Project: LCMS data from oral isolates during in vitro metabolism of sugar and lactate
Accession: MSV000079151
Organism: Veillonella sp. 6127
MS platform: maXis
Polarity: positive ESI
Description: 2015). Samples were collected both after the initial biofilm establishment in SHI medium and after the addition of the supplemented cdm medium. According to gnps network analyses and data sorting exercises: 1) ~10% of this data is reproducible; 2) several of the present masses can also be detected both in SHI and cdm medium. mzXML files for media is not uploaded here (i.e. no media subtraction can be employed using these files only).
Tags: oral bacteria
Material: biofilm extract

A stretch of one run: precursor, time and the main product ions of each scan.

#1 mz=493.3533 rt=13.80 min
128.118 (10)
135.001 (9)
202.893 (7)
218.928 (8)
262.952 (9)
268.284 (9)
270.978 (13)
287.976 (8)
327.250 (8)
349.231 (8)
349.325 (10)
443.994 (7)
446.934 (7)
449.330 (8)
453.365 (7)
454.981 (9)
456.319 (8)
469.783 (9)
489.816 (9)
490.416 (7)
491.378 (7)
493.351 (100)

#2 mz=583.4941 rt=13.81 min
135.002 (20)
136.002 (10)
158.965 (18)
203.106 (11)
216.921 (13)
233.002 (11)
239.967 (10)
283.207 (12)
311.932 (8)
319.195 (9)
362.905 (10)
379.920 (16)
385.165 (10)
393.383 (10)
447.906 (18)
499.266 (10)
581.274 (10)
581.391 (10)
581.475 (9)
581.595 (8)
581.889 (10)
583.489 (100)

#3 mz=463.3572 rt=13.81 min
134.999 (9)
151.071 (10)
158.962 (18)
173.074 (12)
183.869 (10)
190.049 (11)
200.951 (7)
226.951 (11)
242.245 (9)
244.944 (8)
257.223 (7)
259.911 (9)
270.977 (8)
325.142 (11)
329.879 (8)
336.198 (8)
393.209 (7)
419.242 (8)
444.417 (9)
460.324 (8)
461.337 (30)
463.352 (100)

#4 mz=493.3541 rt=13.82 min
184.890 (7)
226.947 (6)
227.953 (7)
270.283 (7)
270.976 (7)
271.905 (6)
290.796 (8)
310.000 (7)
320.861 (7)
337.926 (6)
339.046 (8)
349.231 (10)
367.255 (7)
398.257 (7)
426.934 (8)
451.348 (8)
454.327 (7)
455.315 (7)
465.780 (7)
478.558 (7)
491.378 (6)
493.348 (100)

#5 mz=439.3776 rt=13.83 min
172.995 (8)
190.903 (9)
190.928 (10)
216.928 (27)
241.196 (7)
243.995 (7)
254.873 (11)
270.312 (8)
295.245 (11)
332.926 (11)
349.325 (11)
362.336 (8)
371.872 (9)
399.052 (8)
399.183 (9)
416.265 (10)
421.368 (11)
437.358 (8)
439.375 (100)

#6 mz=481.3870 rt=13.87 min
134.999 (24)
137.075 (9)
170.013 (12)
173.079 (12)
187.928 (10)
188.021 (12)
205.042 (10)
216.924 (9)
218.910 (10)
226.948 (10)
368.354 (10)
415.317 (19)
435.244 (9)
437.335 (12)
439.380 (9)
441.281 (11)
442.289 (15)
443.302 (12)
478.907 (9)
479.341 (19)
479.381 (14)
481.385 (100)

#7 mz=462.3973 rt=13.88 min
135.006 (67)
157.016 (35)
158.965 (32)
197.979 (46)
200.951 (29)
216.927 (50)
226.253 (42)
226.950 (45)
265.959 (24)
270.974 (24)
293.146 (24)
326.206 (31)
343.222 (35)
362.181 (29)
392.878 (30)
400.241 (35)
414.334 (35)
420.344 (100)
421.221 (25)
458.758 (33)
459.342 (32)
459.414 (40)

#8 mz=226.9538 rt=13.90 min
142.061 (81)
143.958 (59)
145.952 (59)
158.963 (100)
169.088 (76)
184.198 (87)
211.139 (40)
225.134 (94)

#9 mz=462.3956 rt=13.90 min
158.963 (7)
190.900 (4)
202.989 (4)
226.950 (7)
227.950 (6)
232.969 (4)
255.929 (5)
260.939 (5)
264.934 (6)
265.960 (4)
270.978 (9)
413.241 (4)
419.006 (5)
420.349 (7)
421.357 (6)
459.368 (6)
459.415 (4)
459.458 (5)
460.315 (10)
460.392 (5)
460.807 (5)
462.392 (100)

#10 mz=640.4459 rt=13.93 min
216.922 (12)
226.951 (12)
255.932 (13)
270.974 (12)
285.220 (25)
294.941 (13)
323.163 (12)
325.173 (12)
337.173 (15)
341.209 (14)
354.180 (12)
359.222 (12)
362.918 (14)
367.332 (12)
472.907 (12)
506.917 (17)
538.435 (13)
598.885 (15)
617.901 (13)
629.951 (14)
638.411 (14)
640.447 (100)

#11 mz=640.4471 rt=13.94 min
158.963 (18)
206.166 (12)
216.915 (10)
242.964 (12)
261.074 (10)
286.118 (11)
327.234 (10)
341.227 (13)
342.168 (12)
342.887 (10)
352.891 (11)
353.137 (10)
359.222 (12)
364.932 (10)
507.849 (11)
570.005 (13)
598.967 (12)
626.459 (12)
637.421 (10)
637.478 (16)
637.551 (11)
640.439 (100)

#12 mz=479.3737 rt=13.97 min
158.960 (10)
175.960 (12)
184.900 (10)
216.918 (9)
217.109 (8)
226.952 (12)
229.108 (9)
243.138 (11)
257.206 (10)
268.966 (9)
274.985 (8)
276.879 (8)
282.939 (8)
287.983 (11)
326.889 (8)
345.112 (9)
379.297 (9)
381.346 (14)
449.074 (9)
458.371 (9)
477.345 (9)
479.370 (100)

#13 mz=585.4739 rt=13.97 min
106.949 (11)
107.966 (13)
135.002 (11)
150.128 (19)
242.927 (11)
243.943 (13)
252.865 (10)
301.181 (13)
311.928 (10)
331.953 (13)
332.994 (11)
339.189 (11)
374.189 (11)
384.858 (11)
430.920 (12)
531.337 (10)
557.370 (10)
560.372 (11)
583.395 (10)
583.444 (18)
583.633 (11)
585.470 (100)

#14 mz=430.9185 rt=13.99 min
90.973 (7)
129.987 (9)
150.129 (5)
158.965 (15)
219.181 (6)
226.951 (100)
227.958 (7)
262.942 (7)
277.953 (5)
303.166 (4)
319.067 (5)
324.006 (5)
336.326 (6)
361.943 (4)
369.138 (6)
389.925 (6)
391.365 (5)
393.304 (5)
428.420 (6)
429.285 (6)
429.325 (7)
429.358 (5)

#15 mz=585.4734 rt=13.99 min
135.004 (9)
158.964 (13)
161.022 (9)
168.891 (8)
184.891 (8)
200.950 (8)
226.950 (19)
240.112 (9)
245.914 (8)
246.982 (7)
315.011 (8)
315.172 (9)
352.905 (7)
516.248 (9)
529.417 (8)
547.375 (8)
558.029 (9)
582.353 (7)
582.906 (7)
583.272 (8)
583.482 (9)
585.468 (100)

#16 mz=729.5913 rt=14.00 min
129.993 (14)
135.003 (22)
136.003 (11)
164.937 (14)
173.081 (22)
220.944 (11)
226.950 (11)
235.958 (11)
273.025 (11)
375.181 (11)
375.254 (15)
378.821 (10)
422.881 (11)
422.934 (11)
442.872 (12)
577.470 (11)
591.156 (10)
594.847 (13)
645.475 (11)
663.478 (11)
693.842 (10)
729.585 (100)

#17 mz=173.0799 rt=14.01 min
105.954 (10)
121.092 (11)
132.963 (7)
134.092 (9)
145.071 (7)
148.979 (9)
155.055 (8)
158.976 (14)
159.099 (19)
160.102 (19)
166.952 (6)
171.094 (3)
173.078 (100)

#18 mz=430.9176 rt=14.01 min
73.890 (7)
132.988 (10)
135.002 (6)
158.968 (7)
162.049 (8)
226.950 (100)
227.959 (7)
314.043 (7)
337.345 (7)
362.927 (10)
362.966 (7)
373.335 (7)
387.277 (6)
393.308 (7)
413.169 (5)
428.305 (7)
428.939 (7)
428.993 (7)
429.320 (9)

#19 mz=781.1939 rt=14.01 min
125.001 (13)
135.005 (14)
200.955 (15)
218.928 (13)
226.951 (22)
265.952 (14)
270.981 (13)
288.155 (13)
310.926 (14)
325.283 (13)
342.202 (13)
365.964 (15)
430.916 (17)
437.880 (14)
439.239 (13)
474.995 (14)
536.391 (15)
622.893 (14)
643.873 (15)
715.464 (13)
778.571 (15)
781.186 (100)

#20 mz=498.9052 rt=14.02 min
158.965 (18)
159.965 (8)
226.951 (100)
227.953 (8)
228.952 (7)
248.016 (8)
260.939 (10)
282.290 (7)
283.328 (10)
304.995 (7)
355.032 (8)
360.876 (14)
362.916 (8)
418.949 (8)
430.914 (8)
455.966 (9)
458.324 (8)
496.332 (12)
496.371 (7)
496.548 (36)
496.810 (10)
497.212 (9)

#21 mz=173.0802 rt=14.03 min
130.965 (5)
150.970 (9)
158.091 (9)
158.971 (7)
159.089 (8)
160.101 (17)
160.965 (10)
171.144 (8)
173.079 (100)

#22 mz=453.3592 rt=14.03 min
135.005 (4)
163.041 (16)
168.080 (16)
204.982 (14)
216.924 (12)
257.932 (10)
296.869 (9)
302.097 (11)
329.243 (11)
361.322 (12)
363.318 (8)
385.188 (6)
386.971 (11)
415.275 (10)
423.340 (11)
434.418 (11)
437.347 (12)
450.395 (9)
451.336 (11)
453.357 (100)

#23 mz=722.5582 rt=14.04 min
134.999 (16)
150.133 (13)
158.965 (20)
197.976 (14)
226.952 (17)
243.945 (13)
250.085 (11)
265.968 (13)
281.001 (15)
292.962 (12)
315.003 (12)
333.739 (13)
377.163 (11)
403.217 (13)
430.908 (13)
447.818 (12)
516.922 (18)
542.493 (31)
588.812 (12)
719.579 (11)
720.615 (11)
722.553 (100)

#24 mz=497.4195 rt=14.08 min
91.978 (4)
158.964 (12)
193.001 (4)
226.953 (27)
227.029 (4)
242.276 (5)
243.228 (5)
254.279 (4)
270.250 (4)
294.936 (5)
341.319 (4)
362.933 (6)
371.071 (5)
477.383 (4)
478.518 (5)
493.771 (4)
494.481 (5)
494.569 (8)
495.353 (5)
495.394 (11)
495.568 (16)
497.415 (100)

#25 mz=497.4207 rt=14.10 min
135.004 (2)
150.125 (2)
158.962 (4)
176.978 (2)
199.180 (2)
208.214 (2)
226.953 (19)
254.285 (2)
256.295 (1)
270.309 (2)
294.945 (1)
350.256 (2)
362.926 (2)
407.348 (2)
429.331 (2)
430.945 (1)
432.942 (2)
478.519 (1)
494.562 (5)
495.400 (4)
495.566 (5)
497.417 (100)

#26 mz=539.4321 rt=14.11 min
135.004 (15)
200.951 (15)
204.988 (10)
217.165 (8)
226.955 (13)
265.972 (11)
268.940 (9)
270.977 (9)
282.296 (9)
336.927 (14)
370.190 (8)
404.911 (9)
430.238 (10)
469.375 (8)
471.343 (10)
472.336 (11)
474.943 (8)
496.402 (8)
501.376 (9)
537.412 (13)
537.607 (8)
539.425 (100)

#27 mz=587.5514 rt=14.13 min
150.124 (8)
158.966 (9)
226.952 (7)
247.011 (8)
256.916 (6)
265.968 (7)
270.961 (7)
273.144 (8)
282.230 (7)
312.993 (7)
314.989 (8)
326.878 (8)
343.993 (9)
364.226 (8)
380.948 (7)
420.201 (7)
521.389 (7)
547.394 (8)
584.354 (6)
585.398 (7)
585.459 (12)
587.545 (100)

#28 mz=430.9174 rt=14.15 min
158.962 (19)
163.031 (6)
184.888 (7)
197.971 (6)
211.136 (7)
226.952 (100)
227.960 (7)
228.946 (4)
229.175 (5)
260.209 (7)
294.950 (8)
337.728 (5)
350.021 (6)
362.925 (4)
365.141 (5)
411.378 (5)
428.294 (7)
428.440 (6)
429.244 (6)
429.325 (12)
429.363 (7)

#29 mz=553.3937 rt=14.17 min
135.002 (10)
142.943 (13)
176.063 (13)
181.899 (14)
190.073 (12)
211.185 (10)
213.006 (10)
263.197 (22)
310.999 (13)
313.178 (14)
382.330 (11)
401.939 (10)
414.962 (10)
416.025 (10)
485.014 (10)
486.348 (10)
509.761 (10)
511.280 (11)
550.628 (91)
551.625 (40)
551.747 (13)
553.389 (100)

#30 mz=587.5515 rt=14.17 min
107.963 (7)
135.004 (13)
151.059 (7)
172.030 (7)
212.953 (7)
226.955 (7)
243.836 (7)
247.177 (10)
266.174 (17)
312.975 (7)
314.999 (12)
374.188 (8)
406.874 (8)
411.899 (11)
420.898 (7)
444.401 (10)
469.938 (7)
508.980 (8)
583.415 (10)
584.709 (7)
585.493 (50)
587.545 (100)

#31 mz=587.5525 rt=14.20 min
134.998 (10)
150.134 (13)
247.177 (8)
248.180 (8)
252.875 (10)
270.977 (18)
294.948 (8)
302.190 (7)
303.144 (10)
303.198 (9)
315.000 (11)
326.105 (11)
329.207 (9)
385.306 (8)
449.918 (9)
519.409 (10)
521.280 (11)
545.389 (8)
550.392 (8)
585.496 (72)
585.565 (8)
587.548 (100)

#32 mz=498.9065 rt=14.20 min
90.977 (10)
129.987 (16)
158.966 (15)
213.006 (7)
226.952 (100)
287.973 (9)
294.942 (20)
304.256 (11)
334.205 (9)
362.929 (9)
414.958 (8)
429.277 (8)
433.373 (8)
453.301 (9)
453.349 (9)
455.354 (11)
457.140 (10)
495.502 (10)
495.579 (19)
496.411 (9)
496.545 (21)
497.338 (10)

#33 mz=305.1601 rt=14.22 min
151.968 (6)
236.053 (5)
247.039 (5)
289.160 (5)
303.149 (10)
303.187 (5)
305.158 (100)

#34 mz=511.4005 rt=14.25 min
142.935 (9)
158.963 (11)
159.088 (8)
174.048 (11)
203.182 (8)
227.197 (8)
254.247 (9)
273.176 (8)
320.857 (8)
342.861 (9)
381.257 (7)
411.249 (10)
455.341 (8)
471.358 (8)
482.231 (9)
493.552 (12)
495.528 (9)
508.574 (28)
509.114 (10)
509.420 (8)
509.580 (17)
511.397 (100)

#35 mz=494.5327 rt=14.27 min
134.998 (9)
150.130 (8)
158.151 (5)
158.961 (7)
177.009 (6)
226.958 (14)
240.263 (7)
242.245 (8)
256.258 (7)
270.273 (7)
270.312 (8)
270.977 (13)
294.946 (8)
301.073 (6)
311.287 (7)
345.356 (9)
356.289 (8)
356.988 (6)
409.350 (6)
453.780 (6)
476.505 (6)
494.527 (100)

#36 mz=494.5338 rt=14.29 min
134.999 (11)
150.126 (8)
170.964 (8)
223.974 (10)
240.269 (9)
242.251 (11)
245.945 (7)
256.267 (10)
257.264 (9)
270.272 (7)
270.985 (9)
271.318 (8)
282.316 (12)
312.327 (8)
326.335 (8)
340.363 (9)
394.350 (8)
429.334 (9)
455.299 (8)
472.798 (9)
478.519 (8)
494.531 (100)

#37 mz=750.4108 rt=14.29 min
135.003 (13)
158.966 (9)
217.922 (10)
251.087 (8)
265.962 (9)
270.972 (13)
447.902 (11)
547.850 (10)
572.059 (8)
576.303 (8)
582.264 (11)
613.860 (8)
631.432 (12)
693.349 (10)
708.819 (9)
709.379 (100)
710.381 (65)
711.378 (74)
712.388 (22)
712.964 (10)
713.366 (9)
748.532 (15)

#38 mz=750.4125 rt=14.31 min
150.130 (5)
190.919 (5)
201.953 (5)
217.106 (5)
218.919 (7)
292.019 (5)
315.009 (5)
362.943 (6)
410.846 (5)
461.255 (5)
471.160 (6)
474.938 (6)
475.954 (5)
575.382 (7)
693.346 (9)
709.380 (100)
709.522 (5)
710.383 (40)
711.381 (50)
712.382 (14)
713.382 (6)
748.525 (7)

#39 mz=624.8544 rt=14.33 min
158.961 (5)
163.010 (4)
169.052 (4)
218.917 (5)
226.950 (5)
288.929 (6)
289.948 (5)
290.003 (4)
329.956 (6)
340.199 (5)
343.222 (5)
391.979 (4)
413.979 (9)
418.814 (4)
476.988 (4)
477.989 (8)
540.005 (14)
558.016 (8)
602.038 (6)
622.029 (100)
622.415 (6)
623.028 (23)

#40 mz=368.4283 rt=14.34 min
113.094 (3)
145.099 (3)
150.126 (3)
243.939 (3)
245.231 (3)
301.143 (2)
302.007 (5)
309.212 (4)
310.003 (3)
325.325 (4)
350.349 (2)
353.324 (3)
366.144 (4)
366.367 (2)
366.424 (2)
368.425 (100)

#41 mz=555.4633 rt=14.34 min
150.133 (6)
158.964 (10)
200.952 (8)
216.922 (8)
218.925 (9)
229.100 (6)
242.936 (6)
303.225 (8)
309.993 (6)
338.966 (7)
352.896 (6)
353.908 (6)
354.893 (6)
420.899 (8)
421.893 (6)
486.361 (6)
516.503 (9)
522.894 (7)
551.649 (6)
552.554 (8)
553.444 (16)
555.458 (100)

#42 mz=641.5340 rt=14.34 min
107.969 (15)
135.005 (17)
137.009 (12)
150.127 (18)
151.132 (10)
158.961 (11)
204.111 (11)
226.942 (23)
265.962 (13)
269.178 (11)
270.149 (12)
273.216 (11)
285.234 (12)
309.187 (12)
333.939 (12)
340.184 (12)
341.213 (12)
357.208 (14)
437.147 (11)
439.217 (17)
460.900 (14)
641.526 (100)

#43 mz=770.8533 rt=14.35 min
134.997 (14)
150.128 (36)
158.967 (31)
177.031 (15)
216.921 (14)
226.951 (100)
294.928 (14)
319.985 (14)
364.898 (14)
375.937 (13)
420.886 (13)
430.910 (37)
430.963 (12)
481.323 (14)
566.891 (23)
600.883 (13)
634.882 (29)
647.438 (13)
700.499 (12)
702.868 (14)
712.917 (14)
768.568 (14)

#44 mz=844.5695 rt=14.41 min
121.862 (5)
135.106 (17)
150.128 (100)
151.131 (26)
216.923 (10)
226.951 (9)
241.997 (5)
244.841 (6)
255.999 (6)
329.235 (5)
337.063 (5)
351.258 (6)
362.927 (5)
364.898 (8)
379.922 (7)
430.895 (7)
691.387 (6)
750.860 (5)
773.938 (6)
814.849 (5)
841.162 (6)
841.583 (6)

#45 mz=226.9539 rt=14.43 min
90.979 (94)
111.115 (60)
114.089 (65)
115.052 (61)
126.967 (59)
129.147 (59)
143.961 (100)
149.130 (74)
154.065 (68)
158.968 (68)
159.968 (59)
160.964 (49)
166.063 (51)
166.169 (46)
167.142 (68)
184.205 (50)
185.213 (74)
209.102 (54)
210.118 (84)
211.113 (74)
211.121 (71)
225.203 (64)

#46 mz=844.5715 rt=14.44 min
135.114 (15)
150.127 (100)
158.965 (24)
200.951 (14)
226.951 (35)
245.118 (11)
259.917 (10)
270.008 (11)
270.979 (10)
286.044 (10)
305.006 (10)
315.002 (12)
408.963 (10)
420.886 (11)
432.925 (10)
520.848 (10)
574.933 (10)
580.429 (10)
642.162 (10)
841.142 (19)
842.151 (13)
844.574 (17)

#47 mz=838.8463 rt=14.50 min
150.124 (9)
158.962 (16)
224.010 (9)
226.951 (100)
302.941 (8)
329.250 (9)
362.923 (11)
378.213 (9)
381.964 (9)
408.288 (9)
430.911 (30)
437.888 (9)
480.855 (9)
565.774 (9)
566.889 (37)
634.868 (12)
645.409 (9)
702.863 (15)
726.584 (9)
766.581 (8)
771.545 (9)
772.851 (9)

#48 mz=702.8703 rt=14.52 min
158.967 (38)
184.074 (86)
185.079 (11)
186.077 (8)
200.951 (9)
226.953 (100)
233.922 (8)
294.939 (9)
362.928 (18)
430.922 (46)
439.309 (9)
498.902 (12)
533.910 (10)
538.296 (8)
559.470 (8)
566.376 (8)
566.887 (19)
567.442 (8)
632.406 (10)
635.479 (8)
698.989 (10)
700.528 (12)

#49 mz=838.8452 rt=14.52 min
135.008 (15)
146.988 (16)
158.969 (13)
226.954 (100)
250.179 (12)
310.146 (13)
329.256 (12)
362.932 (35)
364.894 (12)
409.157 (12)
430.921 (18)
442.862 (13)
514.969 (12)
566.897 (23)
634.876 (24)
641.271 (16)
641.850 (12)
669.181 (12)
702.867 (20)
768.557 (12)
770.862 (13)
837.013 (13)
